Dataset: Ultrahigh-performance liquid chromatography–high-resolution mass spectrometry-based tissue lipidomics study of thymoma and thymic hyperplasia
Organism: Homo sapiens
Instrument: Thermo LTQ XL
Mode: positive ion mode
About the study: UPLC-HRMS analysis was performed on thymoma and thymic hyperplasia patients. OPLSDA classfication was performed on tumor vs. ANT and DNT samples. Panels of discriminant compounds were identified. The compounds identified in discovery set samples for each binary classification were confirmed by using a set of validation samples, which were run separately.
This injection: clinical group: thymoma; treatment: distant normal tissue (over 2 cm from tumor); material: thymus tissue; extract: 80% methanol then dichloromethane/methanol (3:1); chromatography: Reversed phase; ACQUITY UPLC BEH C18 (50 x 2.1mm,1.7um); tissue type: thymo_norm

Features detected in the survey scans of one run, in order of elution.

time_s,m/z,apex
950,896.737,5.8e3
950,338.322,5.8e3
950,966.245,4.6e3
951,890.780,3.9e4
951,918.752,9.7e3
951,1004.803,5.3e3
951,172.153,4.6e3
952,847.676,1.1e4
952,863.650,1.0e4
952,104.070,9.9e3
952,894.814,5.2e3
952,921.750,5.1e3
952,726.659,5.0e3
952,318.943,4.7e3
952,384.383,4.3e3
952,384.312,4.0e3
953,116.070,4.2e4
954,870.754,4.0e4
954,752.674,1.4e4
954,116.107,8.6e3
954,272.222,3.8e3
955,130.086,7.8e3
955,848.679,5.8e3
955,918.764,5.5e3
955,100.075,5.4e3
956,915.682,4.2e4
956,908.747,2.8e4
956,384.335,2.4e4
956,895.733,9.5e3
956,865.767,9.3e3
956,911.709,4.7e3
957,899.709,3.7e4
957,485.466,2.2e4
957,778.691,1.7e4
957,944.768,1.7e4
957,102.533,6.0e3
957,901.647,4.1e3
957,362.326,3.9e3
958,994.328,2.2e4
958,115.123,1.9e4
958,873.693,1.4e4
958,889.666,1.3e4
958,227.164,7.8e3
958,805.709,7.3e3
958,919.756,7.2e3
958,429.448,6.4e3
958,972.800,5.2e3
958,146.081,4.4e3
958,901.729,4.0e3
959,864.764,1.5e4
959,802.763,1.1e4
959,1129.317,7.1e3
959,134.987,6.3e3
959,429.426,4.0e3
959,942.810,3.9e3
960,830.722,8.9e3
960,429.372,6.1e3
960,998.324,4.4e3
961,141.113,7.1e3
961,176.107,6.6e3
961,864.781,5.0e3
961,966.251,4.3e3
961,338.319,3.9e3
962,997.327,8.5e3
962,385.342,5.8e3
962,250.972,4.4e3
962,885.673,4.2e3
963,295.004,5.3e3
963,1128.312,4.5e3
964,804.706,1.1e4
964,856.738,1.0e4
964,338.329,9.0e3
964,787.620,8.6e3
964,882.751,8.2e3
964,769.710,5.8e3
964,172.064,5.4e3
965,771.645,1.7e4
965,745.631,4.9e3
965,761.603,4.6e3
965,161.071,4.4e3
965,312.017,4.1e3
966,794.737,9.0e3
966,121.120,8.9e3
967,813.635,2.0e4
967,429.416,1.1e4
967,946.842,6.8e3
967,339.333,6.3e3
967,1186.042,5.8e3
967,1181.005,4.6e3
967,444.423,4.2e3
967,1185.036,4.2e3
968,823.678,4.5e4
968,797.662,4.0e4
968,839.651,3.8e4
968,198.212,1.4e4
968,820.757,1.2e4
968,894.812,6.4e3
968,197.027,4.2e3
968,428.393,4.0e3
968,445.400,3.9e3
969,144.102,7.6e3
969,385.360,7.3e3
969,819.761,4.3e3
970,849.694,4.1e4
970,384.338,2.2e4
970,1159.020,3.9e3
971,865.667,3.2e4
971,920.826,1.7e4
971,795.712,8.4e3
971,947.846,5.1e3
971,1006.817,4.6e3
972,896.816,2.8e4
972,870.791,1.7e4
972,870.707,1.1e4
972,429.420,1.1e4
972,896.678,6.9e3
972,385.363,6.5e3
972,792.740,5.9e3
972,819.703,4.4e3
972,980.802,4.0e3
973,1068.347,1.6e4
973,821.724,8.9e3
973,224.196,7.6e3
973,866.781,7.0e3
973,328.285,4.7e3
974,102.757,4.2e4
974,892.795,3.2e4
974,102.869,2.1e4
974,754.691,1.8e4
974,200.080,1.2e4
974,938.789,9.2e3
974,952.832,8.3e3
974,768.686,8.3e3
974,800.321,7.4e3
974,966.241,6.5e3
974,429.340,5.4e3
974,217.692,5.0e3
974,256.176,4.9e3
974,952.793,4.5e3
974,224.446,3.9e3
974,792.850,3.9e3
975,891.683,5.8e4
975,946.784,5.3e4
975,1069.347,1.8e4
975,338.332,1.3e4
975,938.815,9.1e3
975,871.789,8.6e3
975,429.445,8.2e3
975,974.814,8.1e3
975,618.395,5.4e3
975,1067.837,5.0e3
975,151.061,4.3e3
975,941.695,4.2e3
976,870.724,1.6e4
976,200.083,1.2e4
976,896.705,9.9e3
976,845.716,6.1e3
976,896.882,5.2e3
976,941.797,5.1e3
976,111.055,4.4e3
977,198.214,2.0e4
977,896.831,1.0e4
977,755.694,1.0e4
977,778.764,9.4e3
977,897.830,9.3e3
977,114.091,7.1e3
977,284.295,4.9e3
977,790.671,4.7e3
977,896.900,4.5e3
977,724.718,4.1e3
977,780.707,5.3e4
977,804.779,2.2e4
977,384.331,1.3e4
977,200.085,1.3e4
977,808.724,6.0e3
977,966.808,4.9e3
977,915.783,4.4e3
977,256.264,4.3e3
977,191.086,4.3e3
977,250.972,3.9e3
978,832.739,5.3e4
978,180.081,4.4e3
978,384.305,4.2e3
979,331.340,4.5e3
979,178.159,4.0e3
980,152.071,7.3e3
980,124.039,4.1e3
980,157.134,4.0e3
980,815.699,3.9e3
981,904.733,4.0e3
982,884.770,6.0e4
982,833.741,2.6e4
982,887.788,1.2e4
982,275.278,7.6e3
982,927.739,7.6e3
982,811.676,5.5e3
982,740.686,5.0e3
982,337.330,4.4e3
982,237.112,4.0e3
982,172.153,3.9e3
